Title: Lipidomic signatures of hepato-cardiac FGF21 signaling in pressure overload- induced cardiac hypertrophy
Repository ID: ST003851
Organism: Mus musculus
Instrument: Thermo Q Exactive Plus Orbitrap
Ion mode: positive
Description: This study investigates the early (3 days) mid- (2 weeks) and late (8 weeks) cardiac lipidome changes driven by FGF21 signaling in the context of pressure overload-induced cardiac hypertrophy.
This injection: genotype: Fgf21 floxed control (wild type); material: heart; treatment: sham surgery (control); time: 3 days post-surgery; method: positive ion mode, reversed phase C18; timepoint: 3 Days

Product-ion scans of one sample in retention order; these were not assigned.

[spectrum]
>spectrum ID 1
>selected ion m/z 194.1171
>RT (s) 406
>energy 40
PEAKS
58.066:19.1
107.049:11.7
135.044:87.0
149.061:3.9
176.106:8.1
194.117:100.0

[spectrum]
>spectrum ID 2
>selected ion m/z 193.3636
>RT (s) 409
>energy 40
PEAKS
62.050:76.8
73.988:66.3
105.070:71.7
107.050:65.3
107.960:100.0
109.101:69.8
119.012:68.1
165.125:81.2

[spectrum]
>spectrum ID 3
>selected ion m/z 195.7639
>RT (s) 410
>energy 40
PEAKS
65.278:28.1
65.553:30.6
87.935:35.1
90.536:34.4
96.581:100.0
111.895:27.6
136.076:29.9

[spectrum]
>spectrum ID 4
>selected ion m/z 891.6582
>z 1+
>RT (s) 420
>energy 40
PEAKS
67.055:3.1
79.055:3.0
81.070:2.3
91.055:3.5
93.070:2.3
102.128:100.0
184.073:4.4
649.518:44.9

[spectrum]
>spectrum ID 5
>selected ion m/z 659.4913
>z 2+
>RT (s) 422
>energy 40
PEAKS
102.092:20.3
123.117:16.6
145.049:9.9
184.169:10.6
202.107:18.8
285.182:5.0
311.294:20.7
368.351:25.9
659.491:100.0
868.547:6.2

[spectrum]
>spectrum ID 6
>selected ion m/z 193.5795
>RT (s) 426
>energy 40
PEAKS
58.066:39.0
79.056:12.9
107.049:28.7
135.044:100.0
149.060:13.6
152.070:18.1

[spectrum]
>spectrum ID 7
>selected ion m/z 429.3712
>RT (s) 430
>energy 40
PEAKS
57.071:16.0
71.086:15.2
137.096:12.2
149.096:21.0
163.112:22.0
165.091:100.0
177.091:13.3
191.107:13.6
205.123:12.1
429.371:68.0

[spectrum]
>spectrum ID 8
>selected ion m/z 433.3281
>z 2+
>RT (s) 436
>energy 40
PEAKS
81.071:36.6
102.092:36.3
123.117:54.4
145.049:30.0
202.107:50.1
216.123:38.7
311.294:53.1
326.269:100.0
368.350:26.4
433.329:89.3

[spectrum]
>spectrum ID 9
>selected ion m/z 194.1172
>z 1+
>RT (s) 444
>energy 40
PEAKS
58.066:22.2
107.049:17.9
124.095:3.4
135.044:87.0
149.059:3.5
152.071:4.9
176.107:7.6
177.993:3.8
194.117:100.0

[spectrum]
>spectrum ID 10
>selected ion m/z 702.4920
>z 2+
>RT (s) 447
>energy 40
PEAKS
102.092:21.7
123.117:20.4
145.049:8.2
159.065:10.9
202.107:18.2
216.123:20.6
283.262:20.8
340.321:24.8
595.433:8.5
702.492:100.0

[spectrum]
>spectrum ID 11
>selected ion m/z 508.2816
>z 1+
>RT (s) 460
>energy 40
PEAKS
88.113:100.0
91.055:48.7
106.023:37.7
143.087:45.4
155.010:63.9
164.014:47.1
169.101:48.6
172.123:39.9
343.655:39.7
508.277:56.2

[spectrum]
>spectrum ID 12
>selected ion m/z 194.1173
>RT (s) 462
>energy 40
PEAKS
58.066:18.8
100.120:2.8
107.049:17.6
135.044:85.3
148.112:3.3
149.059:4.5
152.070:3.5
176.106:5.7
192.082:2.9
194.117:100.0

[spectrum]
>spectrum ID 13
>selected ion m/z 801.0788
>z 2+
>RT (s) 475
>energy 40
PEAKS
123.116:7.3
124.999:8.0
184.073:33.6
185.076:10.2
186.078:11.5
202.107:14.4
311.294:16.3
368.351:21.0
659.502:6.0
801.077:100.0

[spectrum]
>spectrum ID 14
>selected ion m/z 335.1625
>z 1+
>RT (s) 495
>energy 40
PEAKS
53.874:53.6
55.459:57.3
70.608:55.8
70.812:69.0
74.539:60.4
92.058:73.6
96.589:100.0
181.723:59.9
213.830:64.3
226.662:66.0

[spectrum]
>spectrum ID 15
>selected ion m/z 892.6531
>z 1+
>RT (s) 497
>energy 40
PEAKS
71.074:3.7
86.097:30.8
98.985:4.3
125.000:21.7
184.073:100.0
834.597:12.5

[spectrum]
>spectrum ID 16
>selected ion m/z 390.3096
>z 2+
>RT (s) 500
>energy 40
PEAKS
73.029:37.6
81.070:41.8
84.081:18.2
102.092:22.8
123.117:31.8
130.086:91.6
311.295:27.1
368.353:30.1
390.309:100.0
568.454:15.4

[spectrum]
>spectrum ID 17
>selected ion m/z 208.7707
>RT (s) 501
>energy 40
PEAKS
52.708:77.5
54.831:95.1
68.129:100.0
71.315:79.9
111.417:96.2
112.116:94.5
195.275:89.6

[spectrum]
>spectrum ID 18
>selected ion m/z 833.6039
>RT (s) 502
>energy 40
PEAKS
174.810:43.4
184.072:100.0
541.838:50.6
569.195:45.0
678.475:46.4

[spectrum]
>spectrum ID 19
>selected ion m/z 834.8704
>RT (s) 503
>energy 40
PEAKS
60.082:4.6
71.074:3.2
86.097:24.8
98.984:3.4
125.000:16.8
184.073:100.0

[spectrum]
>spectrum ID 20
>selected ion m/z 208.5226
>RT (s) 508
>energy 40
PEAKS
86.276:61.8
96.580:100.0
104.527:57.2
149.250:55.2
158.638:61.8

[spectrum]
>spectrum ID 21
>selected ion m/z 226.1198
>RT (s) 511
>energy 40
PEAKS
68.004:56.3
125.001:69.7
175.794:56.6
184.073:100.0
226.121:64.3

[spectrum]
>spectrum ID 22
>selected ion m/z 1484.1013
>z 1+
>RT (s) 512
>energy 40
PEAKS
125.000:23.0
184.073:100.0
734.569:38.2

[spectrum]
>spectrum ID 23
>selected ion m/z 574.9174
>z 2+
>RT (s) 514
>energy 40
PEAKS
81.070:27.0
84.081:25.5
102.092:33.6
123.117:23.3
159.065:16.2
202.107:26.2
216.123:36.0
311.293:27.1
368.351:28.3
574.917:100.0

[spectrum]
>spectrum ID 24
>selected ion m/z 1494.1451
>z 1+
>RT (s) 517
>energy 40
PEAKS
104.107:2.2
125.000:22.1
184.073:100.0
734.569:17.6
760.583:17.5
1494.143:22.4

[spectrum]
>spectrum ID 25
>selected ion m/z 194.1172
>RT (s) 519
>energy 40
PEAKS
58.066:20.2
92.881:4.0
107.049:11.8
127.994:4.3
130.924:4.1
135.044:83.0
148.112:7.4
149.059:5.9
176.106:5.9
194.117:100.0

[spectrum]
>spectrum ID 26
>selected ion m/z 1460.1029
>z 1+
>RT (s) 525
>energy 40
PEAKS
125.000:23.2
184.073:100.0
760.583:41.6

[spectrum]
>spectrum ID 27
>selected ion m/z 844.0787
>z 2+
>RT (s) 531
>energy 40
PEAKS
123.117:13.6
145.049:11.6
159.064:6.2
184.072:6.9
202.107:23.1
216.122:15.2
283.262:17.4
285.180:6.4
340.319:20.4
844.074:100.0

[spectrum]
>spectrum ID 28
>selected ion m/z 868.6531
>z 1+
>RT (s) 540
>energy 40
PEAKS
71.074:3.7
86.097:32.8
98.985:4.4
104.108:2.1
125.000:22.3
184.073:100.0
810.598:12.7

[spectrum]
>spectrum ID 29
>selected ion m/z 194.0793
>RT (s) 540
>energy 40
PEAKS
58.066:24.4
58.069:5.2
107.049:19.0
115.131:4.3
124.076:5.0
133.064:5.3
135.044:100.0
149.060:4.9
152.070:7.9
176.107:7.3

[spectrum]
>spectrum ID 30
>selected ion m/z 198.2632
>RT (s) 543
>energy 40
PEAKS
123.081:100.0
127.870:39.6
138.924:36.9
143.845:42.6
144.033:52.4
153.190:37.1
167.160:39.9
168.959:38.4

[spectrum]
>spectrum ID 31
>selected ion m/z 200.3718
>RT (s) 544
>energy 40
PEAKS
101.894:79.7
152.864:89.6
165.130:100.0

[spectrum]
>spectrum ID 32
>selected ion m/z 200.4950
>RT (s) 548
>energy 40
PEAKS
52.581:74.9
74.097:81.4
77.774:87.5
113.392:79.8
115.850:80.7
136.047:79.9
138.561:78.9
152.727:100.0

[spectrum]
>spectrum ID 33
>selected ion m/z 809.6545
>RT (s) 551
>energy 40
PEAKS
60.082:3.8
71.074:3.8
86.097:26.8
98.985:3.7
104.107:2.6
125.000:20.5
184.073:100.0
185.076:3.2

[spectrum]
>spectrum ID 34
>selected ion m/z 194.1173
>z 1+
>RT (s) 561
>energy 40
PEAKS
58.066:21.1
107.049:13.2
118.959:3.3
134.096:3.3
135.044:81.7
148.112:4.4
149.059:4.0
152.070:4.0
183.813:3.8
194.117:100.0

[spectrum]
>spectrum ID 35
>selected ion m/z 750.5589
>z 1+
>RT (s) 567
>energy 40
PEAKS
88.113:100.0
387.288:3.7

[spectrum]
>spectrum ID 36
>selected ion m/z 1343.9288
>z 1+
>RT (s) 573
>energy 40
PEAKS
327.077:82.3
383.139:36.7
439.202:68.9
440.206:31.9
495.265:89.2
496.267:50.1
607.390:39.1
608.393:33.6
663.453:100.0
664.456:94.8

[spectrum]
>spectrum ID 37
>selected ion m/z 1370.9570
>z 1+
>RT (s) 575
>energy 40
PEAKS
251.047:4.7
327.077:40.4
383.139:20.0
439.203:42.8
495.264:65.6
551.327:10.0
607.391:27.7
663.453:100.0
708.512:11.9
954.463:3.8

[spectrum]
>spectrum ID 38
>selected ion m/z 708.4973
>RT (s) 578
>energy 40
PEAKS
57.071:35.2
147.117:4.9
251.046:12.6
327.077:100.0
383.140:50.8
439.201:86.7
495.264:78.3
551.327:30.2
607.390:66.3
663.452:62.7

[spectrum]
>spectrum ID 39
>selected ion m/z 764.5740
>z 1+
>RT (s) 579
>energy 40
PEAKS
60.082:8.1
85.102:2.1
102.128:100.0

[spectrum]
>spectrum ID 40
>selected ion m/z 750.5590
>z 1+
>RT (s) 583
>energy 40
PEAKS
88.113:100.0

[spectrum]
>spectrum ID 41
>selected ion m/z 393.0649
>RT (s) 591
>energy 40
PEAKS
68.947:100.0
93.980:42.3
155.011:56.7
156.073:42.5
169.019:47.5
208.045:42.7

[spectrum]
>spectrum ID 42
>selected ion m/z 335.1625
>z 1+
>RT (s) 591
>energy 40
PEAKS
56.933:43.5
65.034:42.2
69.004:49.1
69.007:100.0
80.043:42.5
127.166:43.4

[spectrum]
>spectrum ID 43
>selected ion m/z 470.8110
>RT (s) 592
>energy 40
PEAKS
50.167:60.1
69.254:95.6
69.257:83.1
88.113:100.0
97.555:53.8
106.178:59.5
137.999:52.2
211.071:54.6
215.593:54.3
295.576:52.5

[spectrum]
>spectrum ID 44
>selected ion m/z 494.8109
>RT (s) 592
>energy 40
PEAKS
88.113:59.7
224.768:57.8
232.112:59.0
235.250:51.4
312.709:54.4
327.078:100.0
336.356:59.3
407.263:63.7

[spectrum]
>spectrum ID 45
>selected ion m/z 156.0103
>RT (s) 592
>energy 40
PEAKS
58.066:100.0
68.891:49.5
72.082:34.7
96.081:54.9
113.108:33.6

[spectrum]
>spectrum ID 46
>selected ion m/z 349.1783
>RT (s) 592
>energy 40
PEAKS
53.925:77.2
137.870:92.0
182.877:100.0
277.174:98.4

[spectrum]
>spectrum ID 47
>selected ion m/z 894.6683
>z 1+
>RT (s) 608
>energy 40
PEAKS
71.074:2.5
86.097:26.9
98.984:3.6
104.107:2.1
125.000:20.9
184.073:100.0
836.611:13.2

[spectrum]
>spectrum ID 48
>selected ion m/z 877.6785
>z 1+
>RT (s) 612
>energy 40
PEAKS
67.055:4.1
79.055:3.1
81.070:2.9
91.055:2.4
93.070:2.3
102.128:100.0
184.073:4.6
385.272:22.8
392.291:7.9
635.542:3.2

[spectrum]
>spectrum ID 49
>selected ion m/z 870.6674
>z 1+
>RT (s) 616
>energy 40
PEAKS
71.074:3.2
86.097:31.0
98.984:2.9
125.000:18.7
184.073:100.0
812.608:12.0

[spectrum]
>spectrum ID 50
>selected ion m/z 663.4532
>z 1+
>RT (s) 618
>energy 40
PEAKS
57.071:44.1
91.055:5.9
251.046:18.2
327.077:100.0
383.140:76.2
439.202:84.4
495.264:62.3
551.328:78.6
607.390:64.6
663.454:14.8

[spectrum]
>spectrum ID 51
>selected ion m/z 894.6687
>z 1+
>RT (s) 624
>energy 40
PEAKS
71.074:2.5
86.097:28.0
88.113:3.7
98.985:4.3
125.000:20.4
184.073:100.0
666.552:5.2
836.613:13.7

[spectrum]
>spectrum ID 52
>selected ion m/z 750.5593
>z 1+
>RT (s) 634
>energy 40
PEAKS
88.113:100.0
184.073:2.8

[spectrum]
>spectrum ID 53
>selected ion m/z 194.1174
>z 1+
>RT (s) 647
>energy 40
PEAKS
58.066:24.0
107.050:17.3
133.065:4.8
134.096:3.9
135.044:77.4
148.112:5.8
149.060:4.5
152.071:3.5
176.107:2.7
194.117:100.0

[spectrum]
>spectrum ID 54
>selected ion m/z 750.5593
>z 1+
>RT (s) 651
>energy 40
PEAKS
88.113:100.0

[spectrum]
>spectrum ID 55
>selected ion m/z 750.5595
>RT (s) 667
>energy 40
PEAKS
88.113:100.0

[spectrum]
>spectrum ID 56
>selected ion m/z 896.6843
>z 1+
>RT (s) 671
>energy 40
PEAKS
71.074:2.3
86.097:26.7
98.984:2.8
125.000:18.8
184.073:100.0
838.626:11.2

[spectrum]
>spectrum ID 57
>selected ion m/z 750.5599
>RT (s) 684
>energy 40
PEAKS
88.113:100.0

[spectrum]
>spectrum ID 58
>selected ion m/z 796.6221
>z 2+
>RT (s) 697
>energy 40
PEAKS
125.000:15.0
133.101:6.6
184.073:100.0
655.561:11.4
796.619:20.7

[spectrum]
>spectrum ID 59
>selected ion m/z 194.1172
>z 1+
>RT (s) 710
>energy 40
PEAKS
58.066:20.4
107.049:12.7
125.983:3.3
134.096:4.0
135.044:87.4
148.111:3.7
149.059:4.7
152.071:6.0
176.106:6.8
194.117:100.0

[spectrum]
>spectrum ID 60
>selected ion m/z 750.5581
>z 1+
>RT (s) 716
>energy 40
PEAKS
88.113:100.0
120.966:2.5

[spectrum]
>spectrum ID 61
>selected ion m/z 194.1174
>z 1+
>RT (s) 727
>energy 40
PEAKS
58.066:22.6
107.049:13.8
124.075:3.3
134.096:3.0
135.044:85.3
148.112:4.9
149.059:3.6
152.070:4.5
176.107:6.5
194.117:100.0

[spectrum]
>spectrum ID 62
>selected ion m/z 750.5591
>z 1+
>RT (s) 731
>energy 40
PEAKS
88.113:100.0

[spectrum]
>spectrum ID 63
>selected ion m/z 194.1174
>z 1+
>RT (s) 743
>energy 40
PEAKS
58.066:17.8
107.049:12.2
133.064:4.6
134.096:3.0
135.044:75.2
135.955:2.4
148.111:4.3
152.070:4.7
176.106:7.3
194.117:100.0

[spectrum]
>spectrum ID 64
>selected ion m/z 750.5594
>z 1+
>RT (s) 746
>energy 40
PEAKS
88.113:100.0

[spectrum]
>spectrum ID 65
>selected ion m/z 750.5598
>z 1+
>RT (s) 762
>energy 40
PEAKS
88.113:100.0

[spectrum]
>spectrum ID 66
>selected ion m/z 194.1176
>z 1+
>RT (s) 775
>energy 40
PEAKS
58.066:23.3
105.070:5.2
107.049:13.1
134.096:3.9
135.044:71.1
148.111:5.3
149.059:4.1
152.071:4.1
176.106:5.0
194.117:100.0

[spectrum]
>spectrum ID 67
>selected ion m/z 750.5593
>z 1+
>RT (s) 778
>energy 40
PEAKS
88.113:100.0

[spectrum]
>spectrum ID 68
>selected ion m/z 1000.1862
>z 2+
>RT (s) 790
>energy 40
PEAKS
145.049:11.9
159.064:4.8
166.158:3.8
202.107:25.9
216.123:8.8
285.180:5.8
311.293:12.8
368.351:15.7
369.353:4.5
1000.179:100.0

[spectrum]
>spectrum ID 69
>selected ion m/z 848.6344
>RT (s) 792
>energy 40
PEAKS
60.082:4.8
71.074:3.5
86.097:26.4
98.985:3.6
104.107:2.4
125.000:19.7
184.073:100.0

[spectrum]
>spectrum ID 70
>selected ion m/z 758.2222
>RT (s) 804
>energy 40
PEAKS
73.048:74.2
91.058:73.8
149.045:42.9
167.055:31.8
184.073:46.8
225.043:31.6
281.050:31.5
299.061:100.0
359.028:29.8
429.087:24.4

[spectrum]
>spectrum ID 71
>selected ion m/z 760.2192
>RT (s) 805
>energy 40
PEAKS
73.047:31.6
86.097:27.4
91.058:31.5
125.000:20.5
149.045:14.4
167.055:11.2
184.073:100.0
225.042:9.4
299.061:24.4
301.059:13.6

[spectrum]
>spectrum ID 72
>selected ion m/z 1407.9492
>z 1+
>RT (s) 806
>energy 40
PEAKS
105.070:5.6
109.101:2.1
117.070:4.7
119.085:3.7
121.065:2.3
129.070:2.6
131.085:3.6
291.232:6.0
642.421:7.1
651.534:100.0

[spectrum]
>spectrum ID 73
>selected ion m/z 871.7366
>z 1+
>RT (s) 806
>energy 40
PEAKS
69.085:2.6
69.089:3.9
71.074:3.8
86.097:24.4
98.984:2.7
104.107:3.0
125.000:18.3
184.073:100.0
198.968:3.9
813.682:3.0

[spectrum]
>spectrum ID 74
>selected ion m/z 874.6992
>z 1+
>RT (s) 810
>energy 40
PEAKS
67.055:2.8
71.074:3.4
79.055:2.3
86.097:28.6
91.055:2.9
98.985:4.2
125.000:20.2
184.073:100.0
733.611:11.7
816.644:10.8

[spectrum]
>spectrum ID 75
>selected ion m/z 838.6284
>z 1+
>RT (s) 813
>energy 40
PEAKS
69.070:17.2
71.074:21.3
81.070:20.3
86.097:96.2
125.000:23.9
146.982:79.0
184.073:100.0
655.560:54.7
779.556:49.6
838.624:53.4

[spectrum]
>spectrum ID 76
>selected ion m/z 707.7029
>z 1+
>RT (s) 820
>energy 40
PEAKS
82.066:2.1
88.113:100.0
262.252:11.0
602.588:3.2

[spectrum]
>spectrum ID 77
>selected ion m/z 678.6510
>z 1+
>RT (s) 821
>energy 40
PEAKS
59.061:100.0
88.113:3.5

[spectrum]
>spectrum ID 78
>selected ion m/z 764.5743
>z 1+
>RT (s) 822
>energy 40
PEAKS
60.082:7.7
85.102:2.0
102.128:100.0

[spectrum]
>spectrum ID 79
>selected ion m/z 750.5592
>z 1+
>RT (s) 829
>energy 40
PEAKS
88.113:100.0

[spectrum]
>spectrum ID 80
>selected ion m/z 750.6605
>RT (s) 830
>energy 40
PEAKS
88.113:100.0

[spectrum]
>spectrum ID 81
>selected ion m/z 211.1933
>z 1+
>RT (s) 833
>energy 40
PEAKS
81.070:2.3
88.113:100.0
107.086:2.2
151.112:4.9

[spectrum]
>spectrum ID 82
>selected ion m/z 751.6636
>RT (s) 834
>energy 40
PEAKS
88.113:100.0
89.116:11.8

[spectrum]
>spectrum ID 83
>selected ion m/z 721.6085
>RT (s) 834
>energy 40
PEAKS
59.061:100.0
88.113:6.4
184.073:2.2

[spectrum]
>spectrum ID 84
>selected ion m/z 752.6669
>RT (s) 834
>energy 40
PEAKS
88.113:100.0
89.116:21.5
90.092:2.1

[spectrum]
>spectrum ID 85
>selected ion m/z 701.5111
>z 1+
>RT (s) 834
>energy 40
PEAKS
59.061:86.5
95.904:59.0
125.913:69.3
273.776:75.9
280.974:67.3
471.475:71.4
520.231:67.8
539.774:79.0
655.516:74.2
701.509:100.0

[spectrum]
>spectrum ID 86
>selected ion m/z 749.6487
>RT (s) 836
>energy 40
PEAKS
59.061:4.5
60.082:100.0
61.085:6.5
184.073:6.9

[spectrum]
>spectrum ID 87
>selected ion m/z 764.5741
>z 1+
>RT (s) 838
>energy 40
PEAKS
60.082:8.4
85.102:2.1
102.128:100.0

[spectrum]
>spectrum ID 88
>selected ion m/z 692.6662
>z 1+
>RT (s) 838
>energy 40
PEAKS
59.061:100.0
88.113:2.8
102.128:2.9

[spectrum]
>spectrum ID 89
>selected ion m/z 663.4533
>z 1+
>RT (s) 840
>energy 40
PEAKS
57.071:38.3
233.035:6.4
251.046:13.4
327.077:100.0
383.140:69.8
439.201:69.8
495.264:57.8
551.327:64.4
607.390:56.2
663.453:13.3

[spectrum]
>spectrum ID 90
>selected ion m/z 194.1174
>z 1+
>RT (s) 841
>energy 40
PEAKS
58.066:19.5
68.898:7.9
68.901:5.6
107.049:9.7
133.065:5.5
135.044:72.5
148.112:7.6
152.070:8.8
176.107:18.3
194.117:100.0

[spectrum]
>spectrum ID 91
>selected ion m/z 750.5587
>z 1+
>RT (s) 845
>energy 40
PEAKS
88.113:100.0

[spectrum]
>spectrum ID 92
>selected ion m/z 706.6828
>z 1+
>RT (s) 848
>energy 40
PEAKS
59.061:100.0

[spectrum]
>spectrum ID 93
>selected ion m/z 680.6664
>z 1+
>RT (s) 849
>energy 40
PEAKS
59.061:100.0
88.113:15.5

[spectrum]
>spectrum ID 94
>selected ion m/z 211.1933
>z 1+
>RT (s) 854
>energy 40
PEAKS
88.113:100.0
107.086:2.2
109.065:2.1
151.112:3.7

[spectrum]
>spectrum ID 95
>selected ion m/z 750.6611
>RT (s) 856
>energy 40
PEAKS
60.082:23.1
88.113:100.0

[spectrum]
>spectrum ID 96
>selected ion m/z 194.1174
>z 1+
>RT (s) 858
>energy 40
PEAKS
58.066:19.0
107.050:13.8
133.065:8.5
134.096:8.8
135.044:72.3
148.112:13.2
152.070:11.5
162.091:5.9
176.107:15.0
194.117:100.0

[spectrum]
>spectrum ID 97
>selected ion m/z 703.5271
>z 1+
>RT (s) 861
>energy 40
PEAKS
59.061:95.9
103.850:44.5
115.870:51.0
184.073:100.0
227.171:62.4
357.066:61.5

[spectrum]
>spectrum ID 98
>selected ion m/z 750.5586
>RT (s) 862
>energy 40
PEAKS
59.061:3.1
60.082:47.8
88.113:100.0

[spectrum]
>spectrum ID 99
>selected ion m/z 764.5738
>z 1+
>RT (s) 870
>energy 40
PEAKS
60.082:12.2
88.113:2.8
102.128:100.0

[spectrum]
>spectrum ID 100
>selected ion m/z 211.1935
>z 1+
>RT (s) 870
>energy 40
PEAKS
88.113:100.0
151.111:2.9

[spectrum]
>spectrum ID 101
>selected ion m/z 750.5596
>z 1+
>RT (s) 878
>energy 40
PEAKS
88.113:100.0

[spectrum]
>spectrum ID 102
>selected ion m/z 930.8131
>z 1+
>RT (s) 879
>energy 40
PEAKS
67.055:4.2
71.086:2.5
81.070:4.3
88.113:100.0
102.128:3.8
277.242:2.7
629.483:2.6
647.918:2.3
734.512:2.9
902.578:2.6

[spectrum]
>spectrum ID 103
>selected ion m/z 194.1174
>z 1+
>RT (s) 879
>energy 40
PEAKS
58.066:19.8
107.049:12.3
122.096:5.6
124.076:6.2
133.065:6.0
134.097:7.2
135.044:60.9
148.112:8.7
176.107:7.7
194.117:100.0

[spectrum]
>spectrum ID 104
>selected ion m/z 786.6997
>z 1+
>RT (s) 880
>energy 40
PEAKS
81.071:3.3
84.081:2.4
86.097:4.1
88.113:100.0
102.092:2.0
125.000:3.1
173.132:3.6
184.073:14.3
202.107:2.4
283.261:2.0

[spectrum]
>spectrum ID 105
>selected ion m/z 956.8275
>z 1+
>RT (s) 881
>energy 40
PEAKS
79.055:2.3
88.113:100.0

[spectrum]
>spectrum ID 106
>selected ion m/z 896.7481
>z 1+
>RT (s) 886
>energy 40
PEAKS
85.102:31.7
102.128:100.0

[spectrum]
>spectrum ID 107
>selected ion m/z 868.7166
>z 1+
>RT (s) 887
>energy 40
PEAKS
74.097:100.0

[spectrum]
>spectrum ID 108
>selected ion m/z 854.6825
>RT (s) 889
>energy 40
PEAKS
60.082:100.0

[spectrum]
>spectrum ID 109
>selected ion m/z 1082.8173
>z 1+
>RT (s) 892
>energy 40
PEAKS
84.081:75.0
88.112:100.0
144.830:65.9
340.323:68.3
394.741:74.4
401.000:86.8
503.857:72.9
592.959:73.7
645.011:94.5
720.527:85.3

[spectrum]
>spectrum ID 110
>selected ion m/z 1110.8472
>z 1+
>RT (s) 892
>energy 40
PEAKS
88.113:100.0

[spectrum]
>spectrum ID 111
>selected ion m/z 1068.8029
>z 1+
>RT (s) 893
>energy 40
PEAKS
88.113:66.5
102.128:100.0
389.361:53.0
432.169:58.3
731.888:59.9

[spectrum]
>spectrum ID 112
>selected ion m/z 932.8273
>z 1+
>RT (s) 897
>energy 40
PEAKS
81.070:2.1
88.113:100.0

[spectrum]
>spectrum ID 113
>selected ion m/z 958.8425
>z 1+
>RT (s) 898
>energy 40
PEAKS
67.055:4.6
79.055:3.3
81.071:3.4
88.113:100.0
91.055:3.4
95.086:3.6
179.143:9.8
277.216:12.8
613.480:5.0
941.710:3.9

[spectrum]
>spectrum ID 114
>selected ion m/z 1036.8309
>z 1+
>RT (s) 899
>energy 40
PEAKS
88.113:100.0

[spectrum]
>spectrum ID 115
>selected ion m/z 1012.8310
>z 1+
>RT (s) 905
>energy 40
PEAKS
88.113:100.0

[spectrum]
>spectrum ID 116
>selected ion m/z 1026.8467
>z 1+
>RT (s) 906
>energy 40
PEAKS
85.102:20.7
102.128:100.0

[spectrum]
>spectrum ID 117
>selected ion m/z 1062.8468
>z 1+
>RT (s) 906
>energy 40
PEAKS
88.113:100.0

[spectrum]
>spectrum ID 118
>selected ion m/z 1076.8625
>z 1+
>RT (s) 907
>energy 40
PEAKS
85.102:20.3
102.128:100.0
